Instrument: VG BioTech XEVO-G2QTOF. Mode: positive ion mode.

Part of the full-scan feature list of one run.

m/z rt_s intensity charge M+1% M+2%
367.192 681 1.5e2 - - -
189.961 681 1.3e2 - - -
158.117 681 2.6e2 - - -
203.181 681 1.7e2 - - -
632.118 681 1.2e2 - - -
103.954 681 1.1e2 - - -
354.408 682 2.0e2 - - -
234.960 682 1.7e2 - - -
187.126 683 2.2e2 - - -
153.145 684 1.5e2 - - -
638.265 684 1.4e2 - - -
231.100 686 2.3e2 - - -
124.089 687 3.0e2 - - -
146.974 687 2.5e2 - - -
425.157 687 2.0e2 - - -
191.961 687 1.4e2 - - -
413.163 687 1.3e2 - - -
986.649 688 2.8e2 - - -
184.985 688 2.3e2 - - -
534.825 688 2.2e2 - - -
556.338 688 2.0e2 - - -
567.158 688 1.5e2 - - -
337.219 688 1.2e2 - - -
502.350 688 3.5e2 - - -
920.697 688 2.2e2 - - -
354.400 688 1.2e2 - - -
245.115 689 4.2e2 - - -
279.159 689 4.1e2 - - -
501.838 689 3.6e2 - - -
167.034 689 2.4e2 - - -
102.090 689 1.4e2 - - -
525.231 690 4.1e2 - - -
336.324 690 3.2e2 - - -
479.828 690 3.2e2 2 66 -
523.846 690 2.9e2 - - -
985.669 690 2.8e2 - - -
788.610 690 2.6e2 - - -
275.123 690 1.4e2 - - -
130.124 690 1.3e2 - - -
124.086 691 5.3e2 - - -
512.807 691 4.9e2 2 52 -
349.172 691 2.6e2 - - -
1029.668 691 2.5e2 1 47 -
876.676 691 2.1e2 - - -
493.329 691 1.4e2 - - -
809.515 692 3.4e2 - - -
409.165 692 2.4e2 - - -
535.328 692 1.7e2 - - -
289.143 694 5.0e2 - - -
612.505 694 4.6e2 - - -
565.145 694 3.2e2 - - -
251.184 694 1.5e2 - - -
568.476 694 4.5e2 - - -
367.186 694 3.2e2 - - -
111.018 694 2.5e2 - - -
351.200 694 2.3e2 - - -
399.199 694 1.4e2 - - -
547.385 694 1.3e2 - - -
700.569 695 3.9e2 - - -
656.539 695 3.2e2 - - -
353.210 695 2.5e2 - - -
363.144 695 2.5e2 - - -
787.470 695 2.3e2 - - -
613.517 695 2.2e2 - - -
512.802 695 2.0e2 - - -
429.163 695 1.6e2 - - -
701.557 695 1.6e2 - - -
354.413 695 1.5e2 - - -
375.348 695 1.3e2 - - -
187.122 695 1.2e2 - - -
415.178 695 1.2e2 - - -
501.342 696 4.1e2 - - -
941.630 696 2.8e2 - - -
458.320 696 1.7e2 - - -
413.174 696 1.5e2 - - -
764.536 696 1.4e2 - - -
719.393 696 1.4e2 - - -
513.286 696 1.1e2 - - -
363.165 696 1.3e2 - - -
464.421 696 1.2e2 - - -
335.200 696 3.7e2 - - -
480.429 696 2.5e2 - - -
723.477 696 2.4e2 - - -
136.022 696 2.2e2 - - -
275.126 696 2.1e2 - - -
503.346 696 1.6e2 - - -
567.152 696 1.5e2 - - -
114.089 696 1.5e2 - - -
491.282 696 1.4e2 - - -
661.417 696 1.4e2 - - -
525.216 697 3.2e2 - - -
546.389 697 2.8e2 - - -
898.580 697 1.7e2 - - -
354.409 697 2.2e2 - - -
543.350 697 1.4e2 - - -
612.496 697 1.4e2 - - -
122.924 697 1.2e2 - - -
765.499 698 3.6e2 - - -
236.964 698 2.1e2 - - -
656.530 698 1.8e2 - - -
458.329 698 1.6e2 - - -
767.509 698 1.7e2 - - -
512.302 699 4.2e2 - - -
809.519 699 3.6e2 - - -
678.456 699 3.0e2 - - -
111.022 699 2.4e2 - - -
234.966 699 2.3e2 - - -
767.488 699 1.4e2 - - -
254.149 699 3.4e2 - - -
353.206 699 2.3e2 - - -
590.422 699 1.8e2 - - -
200.159 699 1.6e2 - - -
198.146 699 1.8e2 - - -
143.122 699 1.8e2 - - -
279.091 699 1.6e2 - - -
171.147 700 4.1e2 - - -
633.425 700 3.4e2 - - -
225.166 700 2.5e2 - - -
354.414 700 2.3e2 - - -
170.095 700 2.1e2 - - -
513.299 700 1.8e2 - - -
502.341 700 1.6e2 - - -
391.290 700 1.3e2 - - -
590.404 700 1.1e2 - - -
289.138 700 4.0e2 - - -
425.154 700 3.1e2 - - -
369.187 700 1.5e2 - - -
788.619 700 1.5e2 - - -
728.193 700 1.3e2 - - -
897.602 701 3.2e2 - - -
941.608 701 1.8e2 - - -
381.167 701 1.6e2 - - -
275.121 701 1.6e2 - - -
810.551 701 1.4e2 - - -
565.147 702 3.3e2 - - -
645.242 702 2.1e2 - - -
415.186 702 1.6e2 - - -
349.182 703 4.7e2 - - -
458.265 703 1.4e2 - - -
721.471 703 1.3e2 - - -
527.228 703 1.2e2 - - -
112.019 703 1.2e2 - - -
525.230 703 4.4e2 - - -
202.177 703 3.8e2 - - -
149.024 703 2.1e2 - - -
121.065 703 1.6e2 - - -
501.328 703 1.6e2 - - -
545.360 703 1.2e2 - - -
425.158 704 3.2e2 - - -
235.181 704 2.1e2 - - -
233.080 704 1.9e2 - - -
413.167 704 1.6e2 - - -
311.135 704 1.2e2 - - -
427.155 704 1.2e2 - - -
365.166 704 4.3e2 - - -
765.515 704 2.1e2 - - -
189.962 704 2.1e2 - - -
279.095 704 1.7e2 - - -
149.021 704 1.6e2 - - -
419.333 704 1.5e2 - - -
458.278 704 1.5e2 - - -
399.175 704 1.2e2 - - -
607.297 705 3.3e2 - - -
413.187 705 1.7e2 - - -
383.180 705 1.7e2 - - -
409.158 705 3.4e2 - - -
347.182 705 1.5e2 - - -
375.206 705 1.2e2 - - -
112.084 705 3.6e2 - - -
354.406 705 2.5e2 - - -
728.177 706 2.0e2 - - -
235.138 706 1.7e2 - - -
122.923 706 1.6e2 - - -
321.139 706 1.2e2 - - -
207.156 706 2.0e2 - - -
369.207 706 1.9e2 - - -
545.375 706 1.6e2 - - -
637.412 707 3.8e2 - - -
135.077 707 2.3e2 - - -
565.157 707 2.1e2 1 58 -
236.964 707 1.9e2 - - -
275.126 707 1.8e2 - - -
234.966 707 1.8e2 - - -
114.091 707 1.2e2 - - -
132.137 707 2.4e2 - - -
321.145 707 1.5e2 - - -
184.983 707 1.4e2 - - -
246.116 707 1.2e2 - - -
638.405 708 2.2e2 - - -
281.241 708 1.4e2 - - -
121.068 708 1.3e2 - - -
379.154 708 1.9e2 - - -
233.076 708 1.7e2 - - -
129.066 708 1.4e2 - - -
351.190 709 4.5e2 - - -
792.560 709 3.4e2 - - -
365.172 709 3.3e2 - - -
607.284 709 2.2e2 - - -
187.126 709 1.6e2 - - -
399.204 709 1.4e2 - - -
